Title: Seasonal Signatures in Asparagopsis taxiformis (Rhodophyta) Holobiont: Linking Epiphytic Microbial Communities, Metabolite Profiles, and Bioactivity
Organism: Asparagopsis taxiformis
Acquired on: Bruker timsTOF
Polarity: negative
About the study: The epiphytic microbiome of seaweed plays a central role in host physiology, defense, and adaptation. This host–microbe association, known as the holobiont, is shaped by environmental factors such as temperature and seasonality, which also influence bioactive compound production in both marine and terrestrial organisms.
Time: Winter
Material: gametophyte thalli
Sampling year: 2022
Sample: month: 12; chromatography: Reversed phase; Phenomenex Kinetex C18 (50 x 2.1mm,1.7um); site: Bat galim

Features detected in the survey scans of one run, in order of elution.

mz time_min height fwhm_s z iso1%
544.6386 6.07 1.4e4 8 - -
546.6362 6.07 1.0e4 8 - -
542.6409 6.07 9.0e3 6 - -
510.6681 6.07 8.9e3 10 - -
416.7215 6.10 1.5e5 7 1 7
414.7236 6.10 1.2e5 7 1 8
412.7258 6.10 3.5e4 7 - -
420.7166 6.10 1.4e4 8 - -
272.8819 6.10 1.1e4 7 - -
572.5029 6.16 2.8e4 11 - -
282.9569 6.16 2.5e4 9 - -
570.5048 6.16 2.3e4 11 - -
574.5008 6.16 2.2e4 11 - -
280.9590 6.16 1.8e4 9 - -
576.4987 6.16 8.9e3 11 - -
694.5036 6.19 3.1e4 7 - -
692.5056 6.19 2.5e4 7 - -
696.5016 6.19 2.4e4 9 - -
728.5449 6.19 2.2e4 9 1 14
698.5008 6.19 1.2e4 9 - -
602.5974 6.19 1.1e4 13 - -
414.6832 6.19 1.0e4 15 - -
690.5075 6.19 9.9e3 9 - -
600.5996 6.19 8.8e3 12 - -
460.6710 6.22 2.6e6 9 1 7
458.6732 6.22 1.6e6 9 1 7
464.6667 6.22 4.2e5 9 1 7
456.6752 6.22 4.1e5 9 1 7
316.8314 6.22 3.4e5 9 1 7
534.7080 6.22 1.9e5 9 1 10
314.8335 6.22 1.7e5 9 1 7
532.7100 6.22 1.2e5 9 1 11
520.6923 6.22 8.4e4 9 1 10
298.8208 6.22 7.2e4 9 1 9
474.6867 6.22 6.6e4 9 1 8
518.6944 6.22 6.1e4 9 1 9
472.6888 6.22 4.4e4 9 1 9
252.8332 6.22 4.3e4 9 - -
296.8229 6.22 3.8e4 9 - -
538.7033 6.22 3.5e4 9 - -
530.7121 6.22 2.9e4 9 - -
412.7712 6.22 2.5e4 9 - -
554.6132 6.22 2.5e4 9 - -
556.6109 6.22 2.5e4 9 - -
410.7732 6.22 2.4e4 9 - -
440.7657 6.22 2.3e4 9 - -
438.7679 6.22 2.2e4 9 - -
250.8352 6.22 2.2e4 9 - -
766.4420 6.22 2.2e4 14 1 13
254.8310 6.22 2.1e4 9 - -
294.7625 6.22 1.7e4 101 - -
524.6876 6.22 1.7e4 7 - -
620.4891 6.22 1.6e4 7 - -
726.5472 6.22 1.5e4 9 - -
516.6965 6.22 1.5e4 9 - -
558.6087 6.22 1.5e4 9 - -
378.7470 6.22 1.5e4 9 - -
380.7448 6.22 1.3e4 9 - -
552.6155 6.22 1.3e4 9 - -
478.6823 6.22 1.2e4 9 - -
366.7293 6.22 1.2e4 9 - -
364.7312 6.22 1.1e4 9 - -
470.6905 6.22 1.1e4 9 - -
414.7683 6.22 9.9e3 9 - -
244.8279 6.22 9.5e3 11 - -
442.7637 6.22 8.9e3 9 - -
408.7754 6.22 8.8e3 9 - -
418.6615 6.22 8.8e3 45 - -
632.5875 6.25 3.3e4 9 1 15
197.1183 6.25 2.7e4 8 - -
630.5895 6.25 2.0e4 10 1 12
636.5842 6.25 1.6e4 9 - -
292.7646 6.25 1.6e4 108 - -
618.4915 6.25 1.5e4 9 - -
600.5810 6.25 1.2e4 15 - -
642.5572 6.25 1.2e4 8 - -
644.5553 6.25 1.2e4 8 - -
602.5792 6.25 1.2e4 15 - -
326.9063 6.29 5.1e5 9 1 10
324.9084 6.29 2.6e5 9 1 10
153.1285 6.29 2.8e4 7 - -
235.1215 6.29 1.2e4 7 - -
221.1549 6.29 1.1e4 7 - -
508.6583 6.31 1.5e4 9 - -
506.6597 6.31 1.5e4 9 - -
776.4086 6.37 1.3e4 6 - -
778.4063 6.37 1.3e4 7 - -
774.4103 6.37 9.1e3 6 - -
666.5084 6.41 2.8e4 6 1 11
664.5102 6.41 2.3e4 6 - -
670.5043 6.41 1.0e4 6 - -
662.5125 6.41 9.8e3 7 - -
494.6734 6.45 9.6e3 46 - -
550.6639 6.45 9.2e3 8 - -
638.5136 6.47 4.2e4 6 1 11
762.4311 6.47 3.8e4 7 1 11
636.5155 6.47 3.0e4 6 1 9
760.4326 6.47 2.4e4 7 1 12
642.5097 6.47 1.2e4 6 - -
634.5176 6.47 1.1e4 6 - -
284.9724 6.50 1.2e4 13 - -
282.9748 6.50 1.0e4 11 - -
290.8165 6.50 8.8e3 8 - -
586.6001 6.52 2.9e4 10 1 11
590.5960 6.52 1.6e4 11 1 11
584.6022 6.52 1.5e4 13 1 11
706.4217 6.52 1.0e4 6 - -
704.4243 6.52 9.7e3 6 - -
124.9245 6.61 2.5e4 10 - -
126.9222 6.61 2.5e4 8 - -
140.9381 6.61 2.2e4 8 - -
138.9401 6.61 2.1e4 8 - -
398.6700 6.61 9.6e3 18 - -
386.6884 6.61 9.1e3 8 - -
432.6940 6.61 8.9e3 8 - -
328.9221 6.64 2.6e5 13 1 10
326.9241 6.64 1.3e5 13 1 10
456.6937 6.64 5.9e4 9 - -
445.1869 6.64 4.5e4 7 1 25
454.6961 6.64 4.1e4 9 - -
452.6982 6.64 1.1e4 7 - -
536.6209 6.67 3.3e4 7 - -
160.8431 6.67 3.3e4 10 - -
538.6187 6.67 3.1e4 7 - -
534.6225 6.67 1.8e4 7 - -
158.8451 6.67 1.7e4 10 - -
162.8412 6.67 1.6e4 10 - -
540.6161 6.67 1.6e4 7 - -
400.6679 6.67 1.4e4 20 - -
304.8045 6.67 1.3e4 9 - -
442.6785 6.67 1.1e4 8 - -
265.1481 6.67 9.3e3 7 - -
306.8024 6.67 9.0e3 9 - -
402.6657 6.67 8.9e3 20 - -
482.5922 6.67 8.8e3 14 - -
238.7539 6.70 1.0e5 7 - -
240.7518 6.70 9.9e4 7 - -
586.5186 6.70 7.5e4 7 - -
584.5209 6.70 5.8e4 7 - -
588.5170 6.70 5.6e4 7 - -
684.5190 6.70 4.7e4 8 1 11
682.5207 6.70 3.5e4 8 1 11
424.6679 6.70 3.4e4 7 - -
236.7558 6.70 3.4e4 7 - -
242.7497 6.70 3.2e4 7 - -
422.6699 6.70 2.4e4 7 - -
582.5228 6.70 2.4e4 7 - -
426.6658 6.70 2.3e4 7 - -
764.4443 6.70 2.2e4 11 1 11
346.7573 6.70 2.0e4 7 - -
590.5149 6.70 2.0e4 7 - -
344.7595 6.70 1.7e4 7 - -
348.7550 6.70 1.6e4 8 - -
688.5149 6.70 1.4e4 8 - -
768.4407 6.70 1.3e4 8 - -
680.5222 6.70 1.3e4 8 - -
762.4451 6.70 1.3e4 12 1 12
350.7526 6.70 1.0e4 9 - -
526.7359 6.81 5.5e4 8 1 12
524.7381 6.81 3.9e4 8 1 12
606.6626 6.81 2.1e4 8 - -
608.6605 6.81 2.1e4 8 - -
610.6582 6.81 1.1e4 8 - -
211.1340 6.81 1.0e4 8 - -
522.7396 6.81 9.5e3 8 - -
514.6999 6.84 4.2e4 8 - -
512.7017 6.84 2.8e4 8 - -
516.6978 6.84 2.7e4 8 - -
640.5748 6.84 2.2e4 8 - -
642.5727 6.84 2.1e4 8 - -
604.6642 6.84 1.2e4 8 - -
638.5769 6.84 1.2e4 8 - -
644.5710 6.84 1.1e4 8 - -
530.7323 6.84 8.9e3 8 - -
317.2160 6.87 1.8e5 8 1 21
352.8494 6.87 2.1e4 8 - -
350.8516 6.87 1.1e4 8 - -
354.8474 6.87 1.1e4 8 - -
339.1981 6.87 9.0e3 8 - -
311.1689 6.90 1.8e4 11 1 20
258.8438 6.90 1.8e4 12 - -
260.8418 6.90 9.4e3 12 - -
256.8458 6.90 9.0e3 12 - -
286.8388 6.93 2.9e4 7 - -
724.4498 6.93 2.3e4 9 - -
726.4480 6.93 2.0e4 9 - -
288.8368 6.93 1.4e4 7 - -
722.4523 6.93 1.4e4 9 - -
284.8407 6.93 1.4e4 9 - -
728.4461 6.93 1.3e4 9 - -
562.5998 6.93 1.1e4 9 - -
564.5977 6.93 1.1e4 9 - -
374.7524 6.93 9.7e3 9 - -
372.7545 6.93 9.6e3 9 - -
400.7495 6.93 9.2e3 9 - -
494.6326 6.95 1.2e4 9 - -
496.6306 6.95 1.0e4 9 - -
538.5821 6.99 2.4e5 7 1 7
542.5781 6.99 1.2e5 7 1 7
536.5842 6.99 1.2e5 7 1 7
